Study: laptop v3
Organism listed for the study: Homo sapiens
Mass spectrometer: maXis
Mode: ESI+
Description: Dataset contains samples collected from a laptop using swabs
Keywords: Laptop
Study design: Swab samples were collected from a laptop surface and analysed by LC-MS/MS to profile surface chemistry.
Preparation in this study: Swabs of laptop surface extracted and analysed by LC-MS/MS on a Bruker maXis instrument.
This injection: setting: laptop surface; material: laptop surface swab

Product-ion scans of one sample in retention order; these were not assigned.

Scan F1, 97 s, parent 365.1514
        mz  INTENSITY
---------------------
  130.0291       0.35
  138.0631       0.40
  167.0676       1.00
  181.1004       0.35
  182.0946       0.46
  188.0621       0.40
  199.1253       0.35
  205.9908       0.50
  207.0611       0.55
  226.0342       0.46
  233.1083       0.36
  247.0424       0.36
  249.1441       0.38
  255.0607       0.34
  273.1911       0.34
  277.1262       0.35
  295.7411       0.39
  311.2876       0.43

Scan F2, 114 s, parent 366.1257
        mz  INTENSITY
---------------------
  132.0872       0.76
  145.9679       0.76
  163.0714       0.85
  167.0439       0.75
  179.0833       0.82
  183.1004       0.82
  199.0947       0.76
  202.9855       0.80
  203.0506       0.76
  211.0563       0.78
  214.0684       0.82
  216.9731       1.00
  239.0818       0.82
  239.1433       0.75
  243.0998       0.95
  245.2271       0.87
  295.1400       0.75
  340.2188       0.82

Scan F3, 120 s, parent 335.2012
        mz  INTENSITY
---------------------
   59.9811       0.63
  134.1036       0.70
  149.0591       0.66
  153.0525       0.84
  166.1198       0.67
  169.0645       0.78
  175.1059       0.70
  176.9289       0.93
  193.0691       0.88
  206.0566       0.64
  221.0782       0.81
  222.0757       0.79
  263.1524       0.73
  277.2158       0.93
  294.1397       1.00
  294.8256       0.79
  333.1612       0.64
  333.2455       0.69

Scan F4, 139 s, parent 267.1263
        mz  INTENSITY
---------------------
  116.0720       0.58
  128.0640       0.66
  129.0741       0.66
  131.0766       0.58
  146.0375       0.60
  157.0687       0.67
  159.0798       0.60
  161.1344       0.61
  171.0833       0.58
  189.0917       0.54
  206.1194       0.56
  209.1854       0.55
  220.1390       0.74
  223.0220       0.56
  249.1360       0.61
  249.9295       0.55
  265.1065       1.00
  267.1226       0.96

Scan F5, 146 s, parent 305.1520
        mz  INTENSITY
---------------------
   95.0485       0.12
  105.0317       0.15
  127.0980       0.12
  134.1264       0.14
  137.0584       1.00
  138.0647       0.31
  147.0807       0.14
  151.0385       0.25
  151.1125       0.14
  151.1517       0.12
  185.0770       0.20
  203.0984       0.14
  212.9552       0.13
  213.0945       0.17
  239.9861       0.13
  240.1094       0.13
  273.1075       0.21
  303.1396       0.17

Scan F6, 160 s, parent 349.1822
        mz  INTENSITY
---------------------
   99.1020       0.04
  116.0398       0.04
  125.0585       0.11
  137.0650       0.04
  139.0382       0.06
  153.0544       0.49
  154.0616       0.26
  155.0682       0.05
  170.0581       0.05
  173.1536       0.04
  178.0813       0.04
  185.0811       1.00
  186.0824       0.15
  195.0366       0.05
  218.0805       0.04
  236.0932       0.06
  347.1807       0.04
  349.1843       0.93

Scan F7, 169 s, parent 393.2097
        mz  INTENSITY
---------------------
  107.0486       0.07
  108.0509       0.07
  109.1097       0.07
  115.0522       0.08
  117.0637       0.07
  118.0641       0.07
  119.0818       0.07
  124.9994       0.07
  133.0967       0.08
  149.0307       0.08
  151.0340       0.07
  153.0768       0.07
  155.0860       0.07
  157.0535       0.08
  167.0726       0.11
  274.1151       0.07
  284.9596       0.08
  393.2085       1.00

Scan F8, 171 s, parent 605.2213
        mz  INTENSITY
---------------------
  151.0783       0.27
  165.1343       0.10
  175.0737       0.11
  199.1138       0.11
  205.0441       0.14
  249.1113       0.19
  249.1544       0.13
  251.1180       0.10
  259.1000       0.11
  265.1422       0.26
  279.1214       0.17
  283.1238       0.14
  307.1201       0.12
  307.1467       0.13
  328.1860       0.11
  329.0186       0.11
  343.2102       0.13
  605.2150       1.00

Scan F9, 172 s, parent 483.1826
        mz  INTENSITY
---------------------
  123.0450       0.24
  151.0824       0.18
  155.0343       0.24
  182.0441       0.18
  239.1201       0.17
  255.0570       0.17
  267.1724       0.24
  279.1257       0.24
  281.1407       0.19
  283.1505       0.32
  295.1106       0.26
  297.1172       0.31
  297.1687       0.23
  299.1494       0.21
  310.1871       0.17
  481.1979       0.20
  481.2590       0.43
  483.1805       1.00

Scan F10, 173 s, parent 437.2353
        mz  INTENSITY
---------------------
  123.0119       0.07
  123.0507       0.06
  131.0561       0.06
  151.0390       0.08
  152.0357       0.06
  153.0574       0.07
  163.0433       0.07
  183.0458       0.07
  209.0771       0.14
  218.9987       0.06
  248.1189       0.06
  251.1292       0.06
  257.0687       0.07
  267.1609       0.08
  337.1774       0.07
  368.1075       0.07
  425.1448       0.07
  437.2363       1.00

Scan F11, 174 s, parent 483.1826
        mz  INTENSITY
---------------------
   91.0551       0.16
  109.0703       0.16
  137.0602       0.40
  151.0442       0.21
  181.9657       0.17
  215.1003       0.18
  239.1276       0.17
  249.1126       0.18
  256.0747       0.16
  265.0903       0.17
  265.1407       0.19
  268.1530       0.22
  281.1352       0.26
  283.1461       0.20
  284.1570       0.20
  447.7331       0.18
  481.2599       1.00
  483.1848       0.52

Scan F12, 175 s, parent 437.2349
        mz  INTENSITY
---------------------
  123.0599       0.06
  134.1012       0.06
  137.0628       0.10
  148.0580       0.06
  148.1114       0.06
  149.0614       0.07
  151.0400       0.11
  167.1258       0.06
  175.0715       0.06
  181.0495       0.08
  186.0533       0.08
  197.1155       0.06
  218.0842       0.06
  233.0820       0.10
  262.1056       0.06
  330.1812       0.06
  416.2126       0.07
  437.2353       1.00
